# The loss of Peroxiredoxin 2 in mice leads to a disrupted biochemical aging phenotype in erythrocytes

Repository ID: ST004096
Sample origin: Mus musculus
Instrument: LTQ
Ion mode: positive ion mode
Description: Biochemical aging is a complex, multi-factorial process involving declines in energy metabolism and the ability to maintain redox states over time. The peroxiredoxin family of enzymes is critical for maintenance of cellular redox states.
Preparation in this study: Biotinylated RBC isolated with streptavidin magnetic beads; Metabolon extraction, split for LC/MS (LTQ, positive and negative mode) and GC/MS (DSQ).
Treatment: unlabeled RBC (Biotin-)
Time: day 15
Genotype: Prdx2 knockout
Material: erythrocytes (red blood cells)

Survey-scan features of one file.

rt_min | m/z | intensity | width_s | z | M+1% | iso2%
4.35 | 449.2 | 1.2e4 | 6 | - | - | -
4.35 | 314.3 | 5.1e4 | 2 | - | - | -
4.35 | 117.2 | 2.0e4 | 12 | - | - | -
4.35 | 539.4 | 1.7e4 | 3 | - | - | -
4.35 | 805.6 | 1.5e4 | 4 | - | - | -
4.35 | 369.3 | 1.4e4 | 22 | - | - | -
4.35 | 362.0 | 1.4e4 | 4 | - | - | -
4.35 | 537.0 | 1.0e4 | 2 | - | - | -
4.36 | 538.0 | 2.8e4 | 2 | - | - | -
4.36 | 542.5 | 1.8e4 | 3 | - | - | -
4.36 | 526.3 | 1.6e4 | 2 | - | - | -
4.36 | 543.3 | 1.1e4 | 3 | - | - | -
4.37 | 194.1 | 4.6e4 | 26 | - | - | -
4.37 | 208.1 | 4.0e4 | 21 | - | - | -
4.37 | 343.2 | 1.5e4 | 3 | - | - | -
4.37 | 344.0 | 1.4e4 | 7 | - | - | -
4.38 | 552.5 | 3.2e4 | 2 | - | - | -
4.38 | 535.4 | 1.1e4 | 2 | - | - | -
4.38 | 546.0 | 1.1e4 | 2 | - | - | -
4.38 | 344.3 | 1.1e4 | 5 | - | - | -
4.38 | 530.1 | 1.1e4 | 3 | - | - | -
4.39 | 335.2 | 1.3e4 | 8 | - | - | -
4.39 | 320.2 | 1.0e4 | 2 | - | - | -
4.40 | 572.1 | 2.0e4 | 2 | - | - | -
4.40 | 248.2 | 2.0e4 | 4 | - | - | -
4.40 | 567.0 | 1.6e4 | 3 | - | - | -
4.40 | 573.4 | 1.2e4 | 4 | - | - | -
4.40 | 568.9 | 1.2e4 | 2 | - | - | -
4.40 | 567.9 | 1.2e4 | 2 | - | - | -
4.41 | 388.2 | 2.0e4 | 3 | - | - | -
4.41 | 252.1 | 1.7e4 | 5 | - | - | -
4.42 | 454.0 | 4.1e4 | 24 | - | - | -
4.42 | 581.9 | 2.5e4 | 2 | - | - | -
4.42 | 618.1 | 1.1e4 | 2 | 1 | 55 | -
4.42 | 382.2 | 5.2e4 | 2 | - | - | -
4.42 | 338.1 | 3.3e4 | 5 | 1 | 38 | -
4.42 | 387.3 | 2.9e4 | 6 | - | - | -
4.42 | 222.1 | 2.4e4 | 2 | - | - | -
4.42 | 403.3 | 1.4e4 | 4 | - | - | -
4.42 | 122.3 | 1.3e4 | 7 | - | - | -
4.42 | 586.6 | 1.2e4 | 3 | - | - | -
4.43 | 281.1 | 2.7e4 | 3 | - | - | -
4.43 | 346.2 | 2.0e4 | 3 | - | - | -
4.43 | 590.5 | 1.1e4 | 3 | - | - | -
4.44 | 133.1 | 3.0e4 | 78 | - | - | -
4.44 | 601.0 | 1.7e4 | 3 | 1 | 44 | -
4.44 | 596.9 | 1.5e4 | 5 | - | - | -
4.44 | 318.1 | 1.3e4 | 7 | - | - | -
4.44 | 596.0 | 1.3e4 | 3 | - | - | -
4.44 | 484.2 | 1.1e4 | 3 | - | - | -
4.45 | 292.1 | 1.6e4 | 3 | - | - | -
4.45 | 409.1 | 3.0e4 | 7 | - | - | -
4.45 | 611.1 | 2.7e4 | 2 | 1 | 29 | -
4.45 | 504.2 | 1.9e4 | 3 | - | - | -
4.45 | 328.1 | 1.7e4 | 3 | - | - | -
4.45 | 605.5 | 1.1e4 | 5 | 1 | 62 | -
4.45 | 486.3 | 1.0e4 | 10 | - | - | -
4.46 | 426.1 | 8.6e4 | 3 | 1 | 27 | -
4.46 | 431.2 | 3.2e4 | 3 | - | - | -
4.46 | 615.9 | 1.4e4 | 2 | 1 | 32 | -
4.47 | 412.9 | 1.8e4 | 6 | - | - | -
4.47 | 620.1 | 1.8e4 | 2 | - | - | -
4.47 | 456.2 | 1.7e4 | 4 | - | - | -
4.47 | 411.3 | 6.5e4 | 6 | - | - | -
4.47 | 347.1 | 4.7e4 | 2 | - | - | -
4.47 | 453.7 | 3.6e4 | 2 | - | - | -
4.47 | 315.2 | 3.2e4 | 2 | - | - | -
4.47 | 626.1 | 2.5e4 | 2 | 1 | 32 | -
4.47 | 348.1 | 2.3e4 | 2 | - | - | -
4.47 | 425.5 | 1.7e4 | 8 | - | - | -
4.47 | 352.3 | 1.1e4 | 3 | - | - | -
4.47 | 630.7 | 1.1e4 | 3 | - | - | -
4.48 | 534.3 | 1.5e4 | 3 | - | - | -
4.48 | 642.4 | 1.4e4 | 3 | - | - | -
4.48 | 321.1 | 1.3e4 | 11 | - | - | -
4.48 | 645.7 | 1.3e4 | 3 | - | - | -
4.48 | 333.1 | 1.2e4 | 5 | - | - | -
4.48 | 434.2 | 1.0e4 | 4 | - | - | -
4.49 | 640.4 | 1.6e4 | 2 | - | - | -
4.49 | 645.0 | 1.3e4 | 3 | - | - | -
4.49 | 488.3 | 1.2e4 | 2 | - | - | -
4.49 | 175.0 | 5.7e4 | 86 | - | - | -
4.49 | 220.1 | 4.6e4 | 3 | - | - | -
4.49 | 192.1 | 3.0e4 | 4 | - | - | -
4.49 | 634.4 | 1.3e4 | 2 | - | - | -
4.49 | 345.2 | 1.3e4 | 3 | - | - | -
4.49 | 432.4 | 1.2e4 | 8 | - | - | -
4.50 | 655.1 | 1.2e4 | 3 | - | - | -
4.52 | 504.0 | 3.0e4 | 5 | 1 | 32 | -
4.52 | 506.9 | 1.6e4 | 2 | - | - | -
4.52 | 508.1 | 1.5e4 | 2 | - | - | -
4.52 | 404.2 | 1.3e4 | 4 | - | - | -
4.52 | 475.2 | 7.2e4 | 2 | 1 | 28 | -
4.52 | 453.3 | 2.6e4 | 5 | - | - | -
4.52 | 506.1 | 1.2e4 | 2 | - | - | -
4.53 | 518.0 | 2.6e4 | 2 | - | - | -
4.53 | 504.8 | 2.0e4 | 3 | - | - | -
4.53 | 684.5 | 1.8e4 | 2 | - | - | -
4.53 | 249.2 | 1.7e4 | 13 | - | - | -
4.53 | 813.1 | 1.6e4 | 5 | - | - | -
